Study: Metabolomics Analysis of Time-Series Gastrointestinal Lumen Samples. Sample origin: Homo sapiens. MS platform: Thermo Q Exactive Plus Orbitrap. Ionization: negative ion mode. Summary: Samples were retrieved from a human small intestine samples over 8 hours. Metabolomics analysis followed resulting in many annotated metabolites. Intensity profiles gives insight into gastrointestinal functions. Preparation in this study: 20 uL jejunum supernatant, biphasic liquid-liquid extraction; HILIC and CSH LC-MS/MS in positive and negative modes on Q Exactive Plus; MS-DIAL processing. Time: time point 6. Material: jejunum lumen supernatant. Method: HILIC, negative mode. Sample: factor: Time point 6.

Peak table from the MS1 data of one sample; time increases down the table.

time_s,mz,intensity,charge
403,387.071,2.1e5,1
403,87.007,1.8e5,-
403,65.013,1.4e5,-
403,85.028,1.2e5,-
404,71.012,1.5e5,-
404,100.932,3.8e5,-
404,112.984,6.0e5,-
404,141.018,3.7e5,-
404,129.018,3.7e5,-
404,322.077,1.8e5,1
404,102.955,1.3e5,-
404,351.053,8.2e4,-
405,300.056,4.7e5,1
405,116.927,4.4e5,-
405,139.025,1.6e5,-
405,305.048,1.4e5,1
405,101.023,1.2e5,-
405,420.100,1.2e5,1
405,201.039,1.5e5,1
405,276.037,1.8e5,1
406,494.311,1.1e5,1
406,363.164,1.4e5,2
406,381.094,1.0e5,1
406,140.984,8.8e4,-
406,391.123,7.7e4,-
407,183.015,1.7e5,-
407,263.139,1.1e5,1
407,229.155,4.5e5,1
407,116.927,4.3e5,-
407,129.018,3.4e5,-
407,99.007,3.1e5,-
407,112.984,5.7e5,-
407,259.045,2.0e5,1
407,169.013,9.6e4,-
407,131.033,7.7e4,-
408,313.032,4.4e5,-
408,102.955,1.5e5,-
408,112.984,4.5e5,-
408,151.060,9.6e4,-
409,169.833,1.7e5,-
409,315.832,1.6e5,-
409,167.835,1.5e5,-
409,317.829,9.9e4,-
409,408.996,7.1e4,-
409,201.801,4.9e5,-
409,205.838,4.4e5,-
409,207.835,4.3e5,-
409,221.902,3.7e5,-
409,172.841,2.5e5,-
409,174.838,2.1e5,-
409,152.882,1.6e5,-
409,261.891,1.6e5,-
409,150.885,1.6e5,-
409,315.029,1.5e5,1
409,177.912,1.5e5,-
409,179.839,1.3e5,-
409,209.833,1.3e5,-
409,223.899,1.2e5,-
409,297.868,1.1e5,-
409,181.836,1.1e5,-
409,263.889,1.0e5,-
409,299.865,9.8e4,-
409,125.872,8.7e4,-
409,117.999,7.7e4,-
410,162.841,6.3e5,-
410,343.042,5.0e5,1
410,351.038,4.4e5,1
410,289.056,2.8e5,1
410,129.018,2.8e5,-
410,133.013,2.6e5,-
410,256.821,2.6e5,-
410,158.845,2.5e5,-
410,219.844,2.5e5,-
410,161.841,2.5e5,-
410,258.818,2.4e5,1
410,159.844,2.2e5,-
410,253.826,2.2e5,-
410,96.921,1.8e5,-
410,75.007,1.5e5,-
410,221.841,1.5e5,-
410,261.812,1.3e5,-
410,116.002,1.1e5,-
410,96.959,1.0e5,-
410,232.853,9.2e4,-
410,325.032,9.1e4,-
410,119.906,8.9e4,-
410,108.900,8.0e4,-
410,164.838,5.3e5,-
410,155.864,4.7e5,-
410,166.834,2.7e5,-
410,213.879,1.4e5,-
410,168.831,1.3e5,-
410,509.274,1.1e5,1
410,154.867,1.0e5,-
410,511.290,7.4e4,-
410,286.911,9.2e4,-
411,210.930,3.7e5,-
411,82.970,1.3e5,-
411,194.904,1.2e5,-
411,209.933,7.4e4,-
411,70.944,4.0e5,-
411,100.932,3.8e5,-
411,72.942,3.1e5,-
411,136.890,2.9e5,-
411,172.956,1.8e5,-
411,115.919,1.6e5,-
411,236.928,1.6e5,-
411,191.815,1.4e5,1
411,330.918,1.2e5,1
411,135.893,1.2e5,-
411,255.034,1.1e5,-
411,312.907,7.4e4,1
412,198.953,1.0e5,-
412,293.150,1.1e5,1
412,341.087,9.7e4,1
412,132.922,1.1e5,-
413,80.973,4.9e5,1
413,65.013,9.6e4,-
414,115.919,1.8e5,-
414,82.953,1.8e5,-
414,117.018,1.0e5,-
414,89.023,5.0e5,-
414,75.007,1.5e5,-
414,87.007,1.3e5,-
414,155.864,4.9e5,-
414,210.930,3.5e5,-
414,144.922,1.2e5,-
414,286.911,1.0e5,-
414,157.861,9.6e4,-
414,154.867,8.7e4,-
415,132.866,5.5e5,-
415,162.841,5.0e5,-
415,491.082,2.0e5,1
415,213.879,1.6e5,-
415,96.968,1.6e5,-
415,168.831,1.3e5,-
415,156.846,7.9e4,-
415,164.838,5.7e5,1
415,221.841,1.9e5,-
415,315.832,1.5e5,-
415,169.832,1.3e5,-
415,345.039,1.3e5,1
415,167.835,1.2e5,-
415,317.829,9.3e4,-
415,119.906,9.2e4,-
415,232.853,8.1e4,-
415,495.222,7.3e4,-
416,219.844,3.1e5,-
416,256.821,2.9e5,-
416,258.818,2.7e5,-
416,253.826,2.5e5,-
416,448.160,2.0e5,1
416,261.812,1.8e5,-
416,163.838,1.6e5,-
416,171.830,7.4e4,-
416,234.850,7.2e4,-
416,525.269,7.2e4,-
416,134.893,6.3e5,-
416,191.018,5.5e5,1
416,133.013,2.7e5,-
416,352.103,2.3e5,1
416,209.833,1.9e5,-
416,96.921,1.8e5,-
416,116.002,1.6e5,-
416,177.912,1.6e5,-
416,181.836,1.6e5,-
416,179.839,1.5e5,-
416,125.871,1.4e5,-
416,299.865,1.4e5,-
416,263.888,1.3e5,-
416,117.999,1.1e5,-
416,101.023,1.0e5,-
416,176.835,8.7e4,-
416,439.007,8.1e4,-
416,127.869,7.9e4,-
416,165.039,7.8e4,-
416,161.848,7.2e4,-
417,89.023,5.6e5,-
417,221.902,4.0e5,-
417,193.814,3.5e5,-
417,172.841,2.7e5,1
417,191.055,2.1e5,-
417,87.007,1.9e5,-
417,150.885,1.6e5,-
417,152.882,1.5e5,-
417,223.899,1.5e5,-
417,131.033,9.3e4,-
417,260.815,9.4e4,1
417,123.900,9.3e4,-
418,203.081,3.7e5,1
418,182.031,3.1e5,1
418,261.891,1.9e5,-
419,211.132,4.0e5,1
419,297.868,1.2e5,-
419,210.125,1.0e5,-
420,297.037,4.0e5,1
420,116.927,3.4e5,-
420,171.028,2.8e5,1
420,173.008,2.5e5,1
420,185.021,1.5e5,-
